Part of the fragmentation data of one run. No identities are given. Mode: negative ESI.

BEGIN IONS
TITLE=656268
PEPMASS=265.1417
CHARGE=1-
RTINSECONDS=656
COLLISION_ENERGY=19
121.0266 1
123.0026 1
149.0955 3
178.9898 1
186.8638 4
216.9900 1
218.9698 2
226.9872 1
245.9925 1
265.1424 100
END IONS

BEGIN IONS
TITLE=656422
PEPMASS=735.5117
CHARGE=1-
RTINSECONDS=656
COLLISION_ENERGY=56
140.0099 1
168.0388 100
169.0421 2
255.2265 3
279.2289 2
687.5315 2
688.5329 1
END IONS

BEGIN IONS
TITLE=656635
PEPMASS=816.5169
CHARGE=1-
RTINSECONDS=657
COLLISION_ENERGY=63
119.0315 1
121.9977 2
129.0544 1
130.0847 1
168.0382 14
183.1035 1
205.1890 2
206.1930 1
224.0627 9
226.2219 1
239.2263 2
253.2068 2
255.1778 2
255.2262 59
256.2300 6
259.2311 5
261.2175 1
271.2183 4
277.2070 2
279.1707 5
279.2266 100
280.2299 28
281.1996 1
281.2395 16
282.2499 2
291.9813 2
303.2259 29
304.2241 5
305.2377 9
306.2470 4
326.9666 1
329.2456 3
359.0074 1
442.9891 1
481.0694 2
529.0005 1
END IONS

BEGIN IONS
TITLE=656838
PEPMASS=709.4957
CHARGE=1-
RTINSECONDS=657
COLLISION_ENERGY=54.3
122.9805 2
168.0386 100
169.0412 3
170.0393 1
199.1387 1
199.1577 1
200.1650 1
214.9884 1
228.9798 1
279.2224 2
376.9332 1
378.2390 1
400.3531 1
408.1237 1
421.2676 1
433.3033 1
453.3157 1
534.9584 1
584.4893 1
588.4282 2
659.5002 2
660.4340 1
661.5085 2
END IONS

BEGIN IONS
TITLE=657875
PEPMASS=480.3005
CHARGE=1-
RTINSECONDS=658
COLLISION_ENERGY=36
124.0102 5
135.0397 2
152.9906 3
168.0378 5
180.0338 5
194.9786 3
198.9951 3
209.0629 2
214.9996 4
224.0385 2
224.0593 5
225.0659 3
230.9768 3
250.2211 2
252.9660 3
255.1851 8
255.2262 100
256.2294 23
257.2367 2
270.9931 4
283.2492 3
308.9681 2
318.9704 3
330.9750 3
350.9793 2
359.1852 2
362.9831 3
383.9680 2
389.2890 3
395.1645 2
401.3386 6
419.4196 3
436.4175 3
437.3914 2
440.9641 4
460.9839 2
END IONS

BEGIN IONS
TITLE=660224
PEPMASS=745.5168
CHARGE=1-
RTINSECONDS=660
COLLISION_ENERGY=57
115.0723 1
122.9812 2
140.0081 3
168.0385 100
169.0402 3
196.0347 2
303.2248 3
594.4489 1
661.5111 1
687.5322 3
END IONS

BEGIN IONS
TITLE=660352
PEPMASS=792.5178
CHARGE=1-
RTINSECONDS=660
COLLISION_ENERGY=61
152.9920 2
168.0378 10
224.0628 3
253.2085 1
255.1923 2
255.2274 46
256.1917 1
256.2290 12
279.2266 100
280.2303 22
281.2405 8
303.2234 2
END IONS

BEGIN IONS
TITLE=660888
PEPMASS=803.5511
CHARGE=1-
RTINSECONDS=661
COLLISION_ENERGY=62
101.0608 2
102.9528 6
122.8960 2
125.0904 3
140.0090 2
152.9887 4
156.9872 3
165.1575 2
168.0395 7
174.9743 3
206.0536 4
224.0628 12
225.0350 3
225.1809 2
227.1830 2
242.0729 4
255.2267 56
256.2303 34
256.2744 2
257.2281 2
258.2383 2
279.2263 100
280.1779 3
280.2303 46
281.2406 33
282.2478 4
283.2427 3
339.0000 2
367.9758 2
438.0144 3
448.9527 2
466.7580 3
469.0257 2
472.9173 2
530.9959 2
577.9420 3
END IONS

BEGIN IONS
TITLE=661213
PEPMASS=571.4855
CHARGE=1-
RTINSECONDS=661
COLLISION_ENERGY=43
125.0935 30
127.0738 30
162.9945 35
195.1367 27
231.0181 26
251.1971 39
253.9642 25
261.2177 33
264.9746 60
279.2270 59
292.9677 26
295.2152 100
297.2339 84
299.0060 29
304.9749 28
305.0153 28
349.2636 50
364.9673 28
376.9934 38
400.9723 28
415.3435 31
475.4780 66
476.4822 45
497.4521 34
511.4412 47
511.4674 30
512.4750 28
517.4512 72
519.4642 31
531.4545 65
537.4744 44
555.4379 49
555.4658 59
556.4398 38
556.4601 38
557.4557 46
END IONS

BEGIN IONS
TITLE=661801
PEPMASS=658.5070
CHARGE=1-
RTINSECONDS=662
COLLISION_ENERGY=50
116.9928 10
126.9007 97
140.0011 8
162.9981 8
166.0486 12
168.0121 7
168.0380 100
171.0993 6
198.9723 8
199.1538 12
204.9761 9
243.0523 6
255.2241 7
266.9156 6
272.9566 8
278.0997 11
281.2412 6
283.0055 10
283.2570 6
288.9585 7
294.7822 8
301.2511 9
339.9887 8
346.9521 6
365.0143 7
376.1921 6
378.9710 7
388.9856 6
393.3097 37
404.2210 10
414.9698 8
417.0127 6
426.9405 6
472.9777 7
488.9256 6
549.4393 6
END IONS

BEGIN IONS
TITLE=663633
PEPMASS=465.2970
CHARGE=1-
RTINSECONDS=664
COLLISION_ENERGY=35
187.1315 1
196.9100 2
199.0122 3
237.1020 3
240.9830 2
269.2072 2
271.1070 4
279.0060 4
280.9651 2
290.9626 1
294.9735 1
309.2374 1
315.0001 4
316.9776 1
322.9802 2
339.1731 4
341.9758 2
349.2635 2
364.1919 1
405.3180 2
408.9822 2
421.3593 8
422.3567 2
423.3185 1
447.3380 1
448.3186 1
448.9672 1
465.2964 100
END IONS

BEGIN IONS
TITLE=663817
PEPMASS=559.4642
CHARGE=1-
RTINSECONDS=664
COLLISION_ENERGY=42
109.0516 6
113.0544 10
181.0984 6
181.1142 6
182.1228 8
195.1301 17
221.1465 6
237.1808 5
274.9708 5
279.1940 6
279.2281 5
283.2576 18
290.9980 5
308.9926 6
328.1212 7
340.9775 7
401.3696 7
420.4193 5
496.4490 5
497.4610 75
498.4677 58
499.3940 7
499.4793 100
500.4792 57
501.4373 5
501.4605 7
501.4940 21
518.4978 8
541.4504 73
542.3696 6
542.4515 37
543.4072 7
543.4666 99
544.4733 49
545.4850 25
559.4608 29
END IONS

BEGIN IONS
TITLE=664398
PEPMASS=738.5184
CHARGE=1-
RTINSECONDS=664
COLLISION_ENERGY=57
124.9577 2
127.0718 3
140.0052 3
152.9913 21
166.0767 1
168.0383 100
169.0412 11
170.0532 1
171.0040 2
196.0336 4
199.1640 1
224.0592 1
227.1940 2
255.2283 10
277.2114 1
279.1823 1
279.2260 51
280.2254 3
281.2426 16
282.2379 3
283.2560 6
303.2265 6
304.2243 1
305.2424 2
308.9314 1
321.3564 1
332.2191 1
437.9977 1
450.9671 1
687.5294 2
688.5389 5
689.5351 1
END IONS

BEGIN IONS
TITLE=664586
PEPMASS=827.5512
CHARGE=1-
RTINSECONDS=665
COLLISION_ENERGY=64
101.0190 2
112.9833 3
121.8478 3
124.9939 2
133.0573 2
152.9912 13
168.0377 13
169.0383 3
200.0389 2
205.1626 2
224.0638 17
225.0669 2
231.2093 3
249.1814 2
255.2265 56
256.2299 24
257.2313 4
259.2331 2
260.2347 3
265.1436 4
279.1813 3
279.2274 100
280.2287 25
281.1974 3
281.2412 36
282.2479 9
283.2556 3
293.2061 2
303.1627 2
303.1942 4
303.2264 16
304.2264 9
305.2406 33
306.2459 15
499.9716 2
532.9942 2
END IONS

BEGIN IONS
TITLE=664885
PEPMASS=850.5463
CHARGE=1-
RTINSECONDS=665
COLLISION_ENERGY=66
109.0979 4
119.0315 3
128.0711 3
134.9789 3
135.1162 7
152.9902 9
168.0364 13
183.1272 5
195.1354 3
212.9931 3
224.0639 23
255.1888 7
255.2265 100
256.2277 17
259.2349 7
273.0088 4
279.1900 4
279.2262 52
280.2297 9
281.2426 21
282.2460 7
283.2369 5
283.2529 4
285.2241 3
303.2250 38
304.2311 8
305.2391 13
306.2389 5
327.2287 6
329.2444 4
331.2568 3
446.3794 3
469.0063 3
555.2968 4
574.4763 3
596.3620 3
END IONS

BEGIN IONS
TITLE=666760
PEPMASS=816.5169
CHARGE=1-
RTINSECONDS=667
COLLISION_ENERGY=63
108.0849 3
123.1136 2
125.0160 2
152.9923 4
163.1465 2
168.0379 21
168.1025 2
180.0822 2
205.1893 2
208.0624 2
217.1915 3
224.0626 7
232.2113 2
242.0677 2
253.2105 3
255.2258 82
256.2279 9
257.2340 2
259.2344 5
261.1950 2
261.2176 2
265.2623 2
266.9786 2
269.2338 2
279.2257 100
280.2288 13
281.2422 21
283.2342 2
285.2192 2
303.2260 51
304.2278 10
305.1884 2
305.2422 31
306.2407 3
306.9641 2
533.3324 2
END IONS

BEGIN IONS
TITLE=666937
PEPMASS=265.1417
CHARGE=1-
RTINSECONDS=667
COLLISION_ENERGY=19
104.9918 4
113.0496 2
116.9926 3
120.9883 3
170.8895 3
186.9113 2
187.0659 3
194.0765 1
196.9735 2
228.9429 2
245.9871 1
265.1421 100
END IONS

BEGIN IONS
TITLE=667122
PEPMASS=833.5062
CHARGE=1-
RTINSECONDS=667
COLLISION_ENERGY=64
123.0072 2
152.9914 31
211.0465 1
222.9960 10
241.0056 44
243.0099 2
253.2080 2
255.2266 100
256.2296 17
259.0157 5
279.2261 75
280.2292 13
281.1820 1
281.2423 19
282.2482 2
283.2578 4
284.2675 2
297.0321 3
303.2273 3
315.0366 2
339.9883 1
391.2112 2
400.9792 1
553.2726 1
END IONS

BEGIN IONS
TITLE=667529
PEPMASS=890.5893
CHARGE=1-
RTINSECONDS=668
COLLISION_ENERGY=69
105.0657 24
122.9922 13
131.0795 13
136.9987 14
152.9921 54
163.0709 16
177.0877 17
189.1521 13
211.0450 28
231.2060 20
239.2315 72
255.2309 12
259.2357 16
260.2256 13
267.0690 22
279.2209 14
281.2385 12
285.2495 67
286.2547 34
303.2217 62
304.2286 19
329.2422 100
330.2435 46
331.2264 18
331.2554 45
332.2596 23
376.2255 14
377.2348 36
489.3011 15
489.3913 13
491.3094 16
508.3161 12
562.3504 13
578.3188 13
579.3574 13
580.3580 32
END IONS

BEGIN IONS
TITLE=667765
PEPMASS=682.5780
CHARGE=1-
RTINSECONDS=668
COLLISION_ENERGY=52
124.0061 10
163.0304 13
168.0365 100
177.0064 11
225.2123 11
255.2194 11
259.0610 21
281.2342 10
282.9878 17
283.2327 11
297.2201 11
299.2398 25
312.9473 22
318.9748 12
322.9401 11
332.2896 14
342.9888 10
378.2593 13
378.3611 24
382.9805 19
384.3377 10
387.0396 11
389.9694 12
391.3549 15
403.2344 15
438.9257 32
440.9684 13
452.9714 10
460.2672 9
466.9913 22
527.4349 13
537.0549 9
540.0691 11
564.9740 14
603.3782 12
638.5152 13
END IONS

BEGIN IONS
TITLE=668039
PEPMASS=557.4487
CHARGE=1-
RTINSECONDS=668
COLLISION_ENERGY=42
113.0569 16
123.9632 11
181.1189 22
196.9552 14
221.1437 10
224.0643 30
241.8379 14
244.8306 15
244.9887 10
280.2299 22
281.2415 28
282.2427 17
283.2554 53
283.2848 18
284.2627 27
328.9437 14
340.0193 10
455.9740 11
495.4437 74
496.4497 36
497.4633 89
498.4695 40
499.4651 29
517.4753 14
521.3972 13
521.5229 14
522.4774 12
524.4050 10
539.3424 16
539.4336 66
540.4431 59
541.4529 100
542.4554 34
542.4995 11
543.4329 10
543.4678 43
END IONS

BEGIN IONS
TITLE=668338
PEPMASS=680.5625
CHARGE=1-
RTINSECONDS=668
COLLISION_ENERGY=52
106.9766 68
113.0188 94
115.0723 37
164.9749 30
171.0170 37
184.9847 36
192.9673 34
212.9789 36
244.9838 41
255.2200 67
262.9877 46
281.2391 65
307.2934 48
308.9953 49
313.2106 44
324.9914 75
328.9727 56
351.9479 56
357.3160 31
357.9785 69
369.0250 37
381.9114 34
384.0482 58
398.2783 44
410.3345 54
419.2840 31
419.9919 29
433.9703 100
444.9697 30
455.9678 53
491.9974 63
498.9739 32
499.9233 35
576.8395 69
601.5663 31
621.4559 29
END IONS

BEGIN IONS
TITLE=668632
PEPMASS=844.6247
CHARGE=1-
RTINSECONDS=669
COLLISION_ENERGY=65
111.0424 18
112.9808 16
136.9930 18
152.9911 92
163.0022 19
168.0394 74
225.0661 15
231.1294 18
253.2081 21
255.2244 49
259.0107 15
259.2404 34
265.2287 17
267.0649 21
268.0734 26
268.2654 17
279.2261 100
280.2301 27
281.2396 50
282.2408 32
283.2565 61
284.2583 22
303.2244 76
305.0047 15
305.2419 79
306.2455 31
325.9916 15
331.2493 27
331.2673 17
340.1674 18
377.2320 15
378.2380 18
401.2174 15
410.3558 21
442.9901 18
499.9710 18
END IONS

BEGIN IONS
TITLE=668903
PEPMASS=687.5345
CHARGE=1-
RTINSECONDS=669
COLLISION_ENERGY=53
114.0995 2
140.0052 4
140.0295 2
152.9684 2
152.9923 6
153.9917 2
166.1185 3
168.0041 2
168.0378 100
169.0387 6
170.0402 2
171.0020 4
193.0798 2
221.9841 2
253.2122 7
255.1917 2
255.2262 23
256.1697 2
256.2317 4
283.2571 4
288.9838 3
295.2558 2
297.2227 2
306.0129 2
316.9763 2
328.9903 3
336.9834 2
351.3230 2
363.9855 2
380.9703 2
382.9892 2
432.9591 2
449.3069 3
499.9077 2
531.4677 3
645.6022 2
END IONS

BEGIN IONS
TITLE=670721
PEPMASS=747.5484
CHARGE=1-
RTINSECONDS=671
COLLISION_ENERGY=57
121.9959 2
134.9753 3
135.1165 1
139.9843 1
140.0066 9
142.0144 2
152.9906 1
163.0099 2
168.0389 100
169.0422 5
170.0426 2
192.1122 1
196.0336 8
205.1897 2
227.0287 1
237.2036 1
255.2292 7
256.2319 2
267.2639 1
281.2233 2
281.2426 5
282.2336 3
282.2499 2
303.2242 14
304.2316 1
331.2573 3
403.2555 2
406.9136 1
418.2676 2
446.3002 1
687.5305 5
688.5278 2
END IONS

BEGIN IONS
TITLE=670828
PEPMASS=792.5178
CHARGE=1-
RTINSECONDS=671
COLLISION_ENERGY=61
133.0447 1
140.0079 1
152.9885 2
168.0388 11
217.0005 1
224.0614 3
254.2139 1
255.2262 50
256.2290 4
261.2124 1
279.2261 100
280.2292 18
281.2402 15
282.2454 2
283.2585 2
331.2616 1
END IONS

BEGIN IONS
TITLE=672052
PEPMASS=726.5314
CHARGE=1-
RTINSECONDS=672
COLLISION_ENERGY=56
101.0233 2
121.9959 3
140.0074 14
152.9914 18
163.0099 2
168.0386 5
196.0341 7
205.1895 2
251.1973 3
253.2100 3
265.1682 2
265.2515 4
267.2581 5
268.2664 3
279.1799 3
279.2255 100
280.2300 31
281.2417 66
282.2445 15
303.2299 2
304.9834 2
306.2421 3
309.2726 3
331.2053 4
338.9755 2
373.0092 2
381.0004 2
401.2436 2
403.2436 2
406.0151 2
419.9902 3
420.2547 2
446.2931 4
455.9732 2
464.3095 2
476.9383 2
END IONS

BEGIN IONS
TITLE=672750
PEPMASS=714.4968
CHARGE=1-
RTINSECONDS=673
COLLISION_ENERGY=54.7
122.0003 1
126.0225 2
140.0054 2
152.9912 74
153.9909 2
168.0376 6
200.1638 2
220.9796 2
227.1942 3
234.2224 1
235.1966 1
253.2105 7
254.2138 2
255.2257 23
256.2329 1
261.1671 1
279.1292 1
279.2259 64
280.2292 11
281.1946 5
281.2425 100
282.2127 4
282.2441 17
283.2446 2
302.9471 1
333.0258 2
362.3398 1
364.3504 2
378.2400 1
404.2572 1
414.9886 1
434.2606 3
452.2646 1
490.9703 1
667.3588 1
667.9539 1
END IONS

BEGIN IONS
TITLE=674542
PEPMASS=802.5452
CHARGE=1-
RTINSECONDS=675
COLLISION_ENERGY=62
102.9512 1
139.9860 2
152.1476 2
152.9913 1
168.0377 14
224.0638 9
241.2028 2
253.2051 2
255.2260 49
256.2297 10
257.2333 3
258.2380 2
261.2184 2
262.1977 1
279.1766 5
279.2265 100
280.1672 1
280.2311 20
281.2402 24
282.2405 5
303.2328 4
305.2303 1
315.1089 1
331.2679 1
END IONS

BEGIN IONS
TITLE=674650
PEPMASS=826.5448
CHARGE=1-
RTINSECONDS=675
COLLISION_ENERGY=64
111.0040 1
112.9799 7
134.9802 2
152.9911 9
168.0065 3
168.0386 11
169.0419 2
189.1607 2
191.1718 2
205.1944 2
223.1904 2
224.0639 17
225.0570 4
237.2174 2
242.0641 2
255.2266 72
255.2709 1
256.2303 14
259.2012 2
259.2374 2
260.2394 2
279.2256 100
280.2303 17
281.2411 29
282.2178 2
282.2456 4
283.2509 3
292.9819 2
299.2593 2
303.2256 25
304.2246 6
305.2018 3
305.2421 47
306.2439 7
311.2799 3
329.2368 1
END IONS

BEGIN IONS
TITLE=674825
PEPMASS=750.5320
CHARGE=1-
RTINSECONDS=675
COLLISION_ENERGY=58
140.0063 72
140.9953 12
141.0077 9
152.9949 8
168.0393 38
169.0414 17
174.1001 10
179.0319 12
194.1250 8
196.0319 14
205.1893 8
214.0820 9
227.1957 11
245.1531 10
253.1821 7
254.2141 9
255.2271 14
255.2534 7
259.2247 8
267.2617 25
268.2654 13
279.2237 41
281.2395 21
285.2162 11
298.9839 12
303.2254 100
304.2288 30
305.2398 60
306.2253 8
306.2484 11
331.2466 23
332.2573 8
403.2542 10
464.2956 9
514.9829 8
552.3844 8
END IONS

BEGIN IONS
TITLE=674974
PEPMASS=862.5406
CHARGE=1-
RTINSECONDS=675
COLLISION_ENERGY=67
102.9543 5
104.9478 5
116.9792 3
120.9303 3
140.0104 4
152.9895 64
153.9933 12
165.0459 4
171.0004 3
192.9824 3
222.9958 20
239.2133 4
240.9761 12
241.0063 100
241.9841 3
242.0083 12
243.0104 3
251.1091 5
255.2240 6
259.0186 16
279.1981 9
279.2250 77
280.2290 54
281.2404 99
282.2440 43
283.1982 3
283.2573 95
284.2030 4
284.2604 75
285.2641 6
297.0339 5
303.2318 4
307.2496 3
315.0391 4
327.1744 3
394.9498 3
END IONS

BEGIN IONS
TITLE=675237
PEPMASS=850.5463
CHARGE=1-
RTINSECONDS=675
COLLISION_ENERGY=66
115.0002 4
128.0672 3
140.0094 4
150.1271 3
152.9886 11
168.0366 34
169.0375 4
224.0630 12
225.0675 4
225.2141 4
229.1801 3
253.2438 4
255.2267 100
256.2290 16
259.2344 4
279.2263 34
280.2289 8
281.2441 42
282.2437 9
283.2567 16
287.2285 5
300.9858 4
303.1934 4
303.2275 29
304.2310 4
305.1917 4
305.2366 10
307.2506 3
320.1331 4
327.2244 5
331.2560 10
332.2513 5
340.9521 4
450.9687 3
493.9655 4
555.9478 3
END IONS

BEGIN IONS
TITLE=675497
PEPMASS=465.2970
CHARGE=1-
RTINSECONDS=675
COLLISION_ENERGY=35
125.0937 3
127.1078 5
141.1187 3
158.9961 4
168.9832 5
170.0835 3
174.9880 3
182.9686 3
183.0292 3
193.1560 3
198.1235 3
206.1584 8
212.9897 3
241.9845 3
251.9923 4
257.9782 4
261.0039 6
266.9496 4
288.9822 5
292.9962 3
296.9744 5
302.9572 5
302.9749 5
316.9763 7
320.9781 2
349.2534 5
356.9768 3
366.9893 2
388.9643 3
418.9918 3
421.3588 5
421.3922 12
429.0154 4
449.3513 10
451.2719 3
465.2954 100
END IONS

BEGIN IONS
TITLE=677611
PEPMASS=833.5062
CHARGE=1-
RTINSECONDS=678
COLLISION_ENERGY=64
134.9833 2
152.9910 37
153.9915 1
154.9964 1
222.9958 12
241.0058 46
242.0089 2
251.1932 1
253.2108 9
254.2155 3
255.2274 100
256.2309 12
257.2312 2
259.0151 9
279.1759 2
279.2264 48
280.2287 11
281.2416 51
282.2452 10
283.2556 9
297.0298 2
315.0431 3
391.2184 3
553.2694 2
572.1674 1
END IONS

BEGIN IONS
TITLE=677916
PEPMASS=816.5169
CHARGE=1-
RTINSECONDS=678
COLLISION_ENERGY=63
101.0573 3
127.1315 3
134.9792 2
140.0077 2
141.0868 2
152.9905 6
168.0379 21
204.9769 3
207.2047 1
224.0641 7
225.0613 2
225.2175 1
227.1999 2
228.1639 2
253.2107 4
255.2269 100
256.2312 24
257.2317 1
259.2362 5
279.2257 97
280.2293 14
281.2411 32
282.2473 3
283.2548 3
285.2135 2
286.2175 1
303.2257 34
304.2261 5
305.1914 2
305.2419 39
306.2451 5
307.2441 1
356.9515 2
375.1709 2
405.2588 1
506.9867 2
END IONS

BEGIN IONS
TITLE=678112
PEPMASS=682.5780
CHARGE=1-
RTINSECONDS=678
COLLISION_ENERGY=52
112.9679 33
152.9908 76
168.0385 40
177.0903 53
185.0658 14
194.9753 67
199.1599 15
221.0410 32
242.9827 54
252.9522 57
255.2307 44
269.1842 28
277.3153 100
281.2450 58
304.0305 48
314.2047 41
343.9556 44
352.9499 22
356.9779 21
366.3476 35
368.3831 20
371.2893 41
377.2386 91
382.9805 23
403.2600 70
414.9322 17
434.9705 39
452.9599 18
461.8964 26
466.9840 19
512.3664 67
526.9748 34
577.3057 23
580.4556 62
602.9286 28
665.5724 51
END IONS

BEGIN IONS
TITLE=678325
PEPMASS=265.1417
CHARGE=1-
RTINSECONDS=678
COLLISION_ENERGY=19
116.9901 4
146.9952 1
150.9910 6
151.0672 1
192.9818 3
207.0438 1
216.9693 6
216.9856 7
219.1709 2
220.9838 5
223.0594 2
226.9886 2
244.9832 1
265.1407 100
END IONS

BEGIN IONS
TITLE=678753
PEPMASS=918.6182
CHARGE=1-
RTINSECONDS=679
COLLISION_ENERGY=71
112.9812 22
123.0792 10
134.9796 9
137.1319 15
152.9924 29
163.0121 22
163.1462 17
179.1730 15
184.1236 10
195.9730 11
211.0409 20
239.2316 19
243.0037 11
267.0695 11
267.2603 21
279.2241 14
281.2406 21
282.0809 24
283.2565 15
285.2536 24
286.2541 15
303.2269 17
315.2975 10
329.2421 100
330.2432 24
331.2565 79
332.2513 11
359.2855 77
360.2887 15
403.2581 20
405.2682 23
412.9483 10
519.3412 13
561.3289 10
589.3777 13
590.3851 10
END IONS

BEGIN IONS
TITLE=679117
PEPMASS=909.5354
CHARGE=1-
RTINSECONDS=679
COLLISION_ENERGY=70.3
102.9530 2
116.9928 2
121.0967 3
134.9804 5
152.9912 53
155.1012 2
170.9618 2
222.9938 11
226.9565 2
229.1870 2
231.1995 2
241.0050 59
242.0107 6
255.2229 2
259.0132 5
279.2212 3
280.2311 2
281.2414 11
282.2312 2
283.1956 2
283.2573 100
284.2626 24
285.2549 4
295.9746 2
297.0336 4
303.1976 2
303.2267 7
307.2555 5
308.2606 2
309.2738 3
315.0444 3
327.2225 2
329.2406 4
331.2537 3
354.9567 2
403.2269 2
END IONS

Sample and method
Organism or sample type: Homo sapiens
Instrument: Agilent 6550 QTOF
This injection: material: follicular fluid; method: RPLC negative mode; sample source: Follicular fluid; fertility status: Control
Data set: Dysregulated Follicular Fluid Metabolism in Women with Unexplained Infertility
